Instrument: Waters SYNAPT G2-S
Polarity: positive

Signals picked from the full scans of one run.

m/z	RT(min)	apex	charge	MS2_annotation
815.540	12.27	1.5e3	-
746.524	12.27	1.3e3	-
633.508	12.27	8.6e2	-
702.499	12.30	1.9e3	1
738.593	12.30	1.1e3	-
855.583	12.30	1.0e3	-
620.160	12.33	4.9e3	1
575.102	12.33	4.8e3	1
279.093	12.33	3.8e3	-	C18H15OP [M+H]+
614.446	12.33	2.5e3	1
227.201	12.33	2.4e3	-
592.129	12.33	2.0e3	1
658.472	12.33	1.8e3	1
431.336	12.33	1.2e3	-
570.422	12.39	2.5e3	-
766.530	12.39	9.6e2	-
526.395	12.42	2.1e3	1
722.503	12.42	1.1e3	-
715.521	12.45	1.1e3	-
678.479	12.45	9.3e2	-
645.470	12.49	1.0e3	-
747.490	12.49	8.7e2	-
803.610	12.49	8.1e2	-
228.233	12.52	2.0e3	-
270.279	12.52	1.2e3	-
546.401	12.52	1.0e3	-
881.610	12.52	9.5e2	-
397.346	12.52	9.4e2	-
590.427	12.52	8.7e2	-
960.721	12.52	8.1e2	-
819.561	12.55	1.2e3	-
502.374	12.55	8.2e2	-
957.685	12.61	1.2e3	-
783.572	12.61	9.3e2	-
715.535	12.61	8.9e2	-
827.556	12.64	1.4e3	-
974.674	12.64	1.1e3	-
607.473	12.64	8.3e2	-
869.598	12.68	1.0e3	-
785.561	12.68	9.7e2	-
824.663	12.68	9.0e2	-
716.523	12.68	8.7e2	-
309.203	12.71	1.7e3	-
981.691	12.71	1.3e3	-
747.534	12.71	1.1e3	-
733.516	12.71	1.0e3	-
999.700	12.71	9.1e2	-
841.591	12.71	8.7e2	-
551.500	12.71	8.3e2	-
854.578	12.71	8.1e2	-
383.331	12.75	2.6e4	-	C27H43O+
645.433	12.75	1.5e3	-
124.965	12.75	1.4e3	-
647.463	12.75	1.2e3	-
642.531	12.75	1.1e3	-
732.543	12.75	1.1e3	-
796.630	12.75	1.0e3	-
869.553	12.75	1.0e3	-
867.613	12.75	9.8e2	-
967.628	12.75	9.4e2	-
643.529	12.75	8.6e2	-
819.535	12.75	8.6e2	-
745.521	12.80	8.5e2	-
280.097	12.80	8.5e2	-
997.677	12.84	1.2e3	-
656.495	12.84	9.8e2	-
897.673	12.84	8.6e2	-
671.465	12.87	1.8e3	1
645.448	12.87	1.6e3	-
733.534	12.87	1.5e3	-
99.969	12.87	1.5e3	-
297.240	12.87	1.2e3	-
139.988	12.90	4.8e3	-
640.586	12.90	2.9e3	-
629.455	12.90	1.3e3	-
251.047	12.90	1.3e3	-
789.540	12.90	1.2e3	-
98.962	12.94	7.9e3	-
589.482	12.94	4.7e3	1
100.957	12.94	2.9e3	-
715.525	12.94	2.2e3	-
141.984	12.94	2.1e3	-
841.571	12.94	2.0e3	-
953.654	12.94	1.9e3	1
733.549	12.94	1.3e3	-
815.599	12.94	1.3e3	-
441.298	12.94	1.1e3	-
969.658	12.94	1.1e3	1
693.543	12.94	1.1e3	-
841.643	12.94	1.0e3	-
729.524	12.94	9.8e2	-
551.407	12.94	9.6e2	-
941.674	12.94	9.4e2	-
829.618	12.94	9.3e2	1
935.657	12.94	8.5e2	-
645.425	12.94	8.3e2	-
655.491	12.97	2.0e3	-
629.473	12.97	2.0e3	1
731.528	12.97	1.9e3	-
845.581	12.97	1.2e3	-
733.500	12.97	1.1e3	-
805.589	12.97	1.1e3	-
762.593	12.97	1.0e3	-
808.585	12.97	1.0e3	-
915.672	12.97	9.4e2	-
805.559	12.97	8.1e2	-
363.311	13.03	2.3e3	-
736.558	13.03	1.2e3	-
844.580	13.03	1.1e3	-
407.338	13.03	1.1e3	-
732.497	13.03	9.0e2	-
673.467	13.03	8.6e2	-
747.499	13.06	1.4e3	1
505.352	13.06	1.2e3	-
793.608	13.06	1.2e3	-
781.597	13.06	8.5e2	-
141.959	13.06	8.4e2	-
759.541	13.06	8.4e2	-
950.728	13.06	8.2e2	-
384.334	13.10	6.5e3	-
731.508	13.10	2.9e3	-
803.555	13.10	1.4e3	-
974.687	13.10	1.3e3	-
840.644	13.10	1.1e3	-
818.618	13.10	1.1e3	-
768.597	13.10	1.1e3	-
771.523	13.10	1.1e3	-
797.548	13.10	1.1e3	-
791.541	13.10	1.0e3	-
979.679	13.10	9.9e2	-
745.505	13.10	9.4e2	-
842.559	13.10	8.8e2	-
603.460	13.10	8.7e2	-
767.581	13.10	8.4e2	-
607.493	13.10	8.4e2	-
717.521	13.13	1.4e3	-
708.510	13.13	1.4e3	-
987.647	13.13	1.3e3	-
1001.708	13.13	1.2e3	-
194.140	13.13	1.2e3	-
853.650	13.13	9.4e2	-
134.071	13.13	8.8e2	-
705.528	13.13	8.6e2	-
721.540	13.13	8.4e2	-
269.099	13.17	4.8e4	1	2,4-Diethyl-thioxanthen-9-one, C17H16OS [M+H]+
522.597	13.17	2.8e3	1
974.667	13.17	1.8e3	-
745.558	13.17	1.8e3	-
733.526	13.17	1.6e3	-
416.038	13.17	1.5e3	-
241.068	13.17	1.5e3	-
773.544	13.17	1.3e3	-
871.572	13.17	1.2e3	1
811.579	13.17	1.2e3	-
445.083	13.17	1.0e3	-
743.545	13.17	9.6e2	-
774.558	13.17	9.1e2	-
786.556	13.17	8.8e2	-
507.404	13.17	8.6e2	-
618.518	13.17	8.3e2	-
731.520	13.20	3.2e3	-
973.688	13.20	1.7e3	-
659.531	13.20	1.2e3	-
505.105	13.20	1.2e3	-
719.545	13.20	1.1e3	-
417.033	13.20	1.1e3	-
798.604	13.20	9.8e2	-
845.613	13.20	9.0e2	-
175.098	13.20	8.5e2	-
817.590	13.20	8.4e2	-
856.580	13.20	8.2e2	-
730.568	13.20	8.2e2	-
341.018	13.20	8.1e2	-
761.582	13.26	2.0e3	-
668.617	13.26	1.9e3	1
521.136	13.26	1.4e3	-
747.491	13.26	1.3e3	-
180.124	13.26	9.8e2	-
539.163	13.29	3.5e3	1
638.607	13.29	2.3e3	1
843.586	13.29	2.0e3	-
520.139	13.29	1.7e3	-
734.554	13.29	9.8e2	-
143.959	13.29	9.7e2	-
503.107	13.32	3.2e3	-
557.094	13.32	1.2e3	-
896.464	13.32	1.2e3	1
776.565	13.32	1.1e3	-
716.531	13.32	1.1e3	-
593.510	13.32	1.0e3	-
893.649	13.32	8.6e2	-
663.452	13.36	3.2e3	1
969.645	13.36	2.6e3	-
997.682	13.36	1.8e3	-
671.465	13.36	1.3e3	-
923.683	13.36	1.2e3	-
839.588	13.36	1.2e3	-
755.542	13.36	1.1e3	-
283.049	13.36	1.1e3	-
507.367	13.36	1.1e3	-
311.257	13.36	1.0e3	-
587.467	13.36	9.8e2	-
797.600	13.36	9.8e2	-
839.557	13.36	9.4e2	-
912.660	13.36	8.3e2	-
930.667	13.36	8.2e2	-
615.499	13.39	4.2e3	-
731.503	13.39	2.1e3	-
829.567	13.39	1.8e3	-
177.113	13.39	1.1e3	-
940.691	13.39	8.9e2	-
869.582	13.39	8.7e2	-
718.537	13.39	8.2e2	-
796.621	13.45	3.5e3	1
97.969	13.45	2.6e3	-
110.072	13.45	2.1e3	-
122.072	13.45	1.9e3	-
155.129	13.45	1.9e3	-
165.114	13.45	1.7e3	-
150.102	13.45	1.7e3	-
715.517	13.45	1.7e3	-
831.537	13.45	1.5e3	-
809.588	13.45	1.5e3	1
113.964	13.45	1.4e3	-
780.593	13.45	1.4e3	-
141.959	13.45	1.3e3	-
757.560	13.45	1.2e3	-
959.694	13.45	1.2e3	-
649.476	13.45	1.1e3	-
938.674	13.45	1.0e3	-
978.763	13.45	1.0e3	-
190.109	13.45	1.0e3	-
804.555	13.45	9.6e2	-
807.609	13.45	9.5e2	-
831.593	13.45	9.3e2	-
709.513	13.45	8.9e2	-
96.961	13.45	8.9e2	-
913.679	13.48	1.4e3	-
983.704	13.48	1.3e3	1
256.264	13.48	1.3e3	-
976.693	13.48	1.2e3	-
722.550	13.48	9.7e2	-
979.671	13.48	9.6e2	-
682.525	13.48	9.1e2	-
781.559	13.48	9.1e2	-
1013.664	13.48	8.1e2	-
614.498	13.52	3.0e3	-
771.575	13.52	2.2e3	-
340.321	13.52	1.4e3	-
967.639	13.52	1.3e3	-
824.658	13.52	1.3e3	-
829.523	13.52	9.7e2	-
691.513	13.55	1.6e3	-
616.501	13.55	1.6e3	-
957.671	13.55	1.5e3	-
829.612	13.55	1.4e3	-
885.581	13.55	1.3e3	-
785.593	13.55	1.3e3	-
853.563	13.55	1.3e3	-
109.076	13.55	1.0e3	-
833.613	13.55	8.9e2	-
687.480	13.55	8.3e2	-
867.633	13.55	8.1e2	-
270.279	13.59	4.3e3	-
151.098	13.59	2.8e3	-
635.428	13.59	2.1e3	-
580.537	13.59	1.9e3	-
642.528	13.59	1.6e3	-
937.671	13.59	1.5e3	-
761.555	13.59	1.3e3	-
899.688	13.59	1.1e3	-
973.645	13.59	1.1e3	-
806.573	13.59	1.0e3	-
732.507	13.59	1.0e3	-
413.266	13.59	9.9e2	-
550.628	13.62	4.7e3	1
959.710	13.62	2.1e3	-
282.279	13.62	1.6e3	-
828.549	13.62	1.5e3	-
393.298	13.62	1.2e3	-
507.366	13.62	9.8e2	-
879.671	13.62	9.0e2	-
1000.695	13.62	8.5e2	-
111.092	13.68	2.5e3	-
775.569	13.68	1.8e3	-
812.570	13.68	1.8e3	-
149.082	13.68	1.8e3	-
493.388	13.68	1.7e3	-
576.507	13.68	1.5e3	-
845.587	13.68	1.4e3	-
839.604	13.68	1.2e3	-
743.550	13.68	9.2e2	-
896.672	13.68	8.8e2	-
735.533	13.68	8.2e2	-
752.587	13.71	2.3e3	-
124.087	13.71	2.1e3	-
855.584	13.71	2.1e3	-
136.087	13.71	1.6e3	-
163.098	13.71	1.6e3	-
138.103	13.71	1.5e3	-
785.562	13.71	1.5e3	-
853.576	13.71	1.4e3	-
824.650	13.71	1.4e3	-
808.628	13.71	1.4e3	1
787.510	13.71	1.2e3	-
137.083	13.71	1.1e3	-
837.582	13.71	1.1e3	-
890.675	13.71	9.9e2	-
746.561	13.71	9.5e2	-
767.591	13.71	8.7e2	-
773.525	13.71	8.6e2	-
729.527	13.71	8.2e2	-
744.584	13.71	8.1e2	-
153.114	13.75	2.8e3	-
841.554	13.75	2.7e3	-
112.087	13.75	2.7e3	-
757.555	13.75	1.7e3	-
857.606	13.75	1.5e3	-
817.614	13.75	1.2e3	-
788.609	13.75	1.2e3	-
809.590	13.75	1.1e3	-
643.527	13.75	1.1e3	-
862.635	13.75	1.1e3	-
178.109	13.75	1.0e3	-
763.570	13.75	9.8e2	-
737.555	13.75	8.8e2	-
579.534	13.78	4.2e3	-
827.601	13.78	3.1e3	1
717.534	13.78	2.4e3	-
760.578	13.78	1.8e3	-
831.547	13.78	1.5e3	-
368.339	13.78	1.5e3	-
192.124	13.78	1.3e3	-
551.406	13.78	1.2e3	-
869.609	13.78	1.2e3	-
862.644	13.78	1.0e3	-
634.509	13.78	1.0e3	-
453.357	13.78	1.0e3	-
942.705	13.78	8.6e2	-
885.570	13.78	8.5e2	-
759.516	13.78	8.5e2	-
369.351	13.82	7.5e3	-	C27H45+
630.618	13.82	4.9e3	1	Cer 42:2;O2, C42H81NO3 [M+H-H2O]+
385.343	13.82	2.1e3	-
823.647	13.82	1.9e3	-
551.502	13.82	1.8e3	-
915.687	13.82	1.8e3	-
619.454	13.82	1.6e3	-
831.574	13.82	1.4e3	-
960.705	13.82	1.4e3	-
881.685	13.82	1.3e3	-
632.633	13.82	1.3e3	-
787.558	13.82	1.3e3	-
635.496	13.82	1.2e3	-
479.373	13.82	1.1e3	-
811.611	13.82	1.1e3	-
533.346	13.82	9.8e2	-
666.638	13.82	9.6e2	-
996.674	13.82	9.3e2	-
853.616	13.82	8.9e2	-
797.631	13.82	8.5e2	-
975.722	13.82	8.4e2	-
339.289	13.85	1.7e3	-
578.522	13.85	1.6e3	-
601.519	13.85	1.3e3	-
619.621	13.85	1.3e3	-
787.607	13.85	1.3e3	-
703.509	13.85	1.1e3	-
851.601	13.85	1.1e3	-
931.681	13.85	1.1e3	-
812.625	13.85	1.0e3	-
753.591	13.85	9.4e2	-
603.464	13.85	9.0e2	-
887.657	13.85	8.4e2	-
575.503	13.91	3.5e3	-
126.103	13.91	1.3e3	-
747.580	13.91	1.2e3	-
816.602	13.91	1.2e3	-
865.698	13.91	1.0e3	-
848.660	13.91	1.0e3	-
148.087	13.91	1.0e3	-
264.269	13.91	1.0e3	-
925.632	13.91	9.4e2	-
936.735	13.91	8.6e2	-
815.699	13.94	4.7e3	-
789.576	13.94	1.8e3	-
943.694	13.94	1.4e3	-
984.721	13.94	1.2e3	-
976.692	13.94	1.0e3	-
793.557	13.94	8.8e2	-
604.602	13.98	4.5e3	1	Cer 40:1;O2, C40H79NO3 [M+H-H2O]+
367.336	13.98	4.5e3	-
777.587	13.98	2.8e3	1
787.570	13.98	2.2e3	-
640.514	13.98	1.8e3	-
899.695	13.98	1.4e3	-
817.620	13.98	1.4e3	1
593.509	13.98	1.3e3	-
855.598	13.98	1.3e3	-
659.523	13.98	1.1e3	-
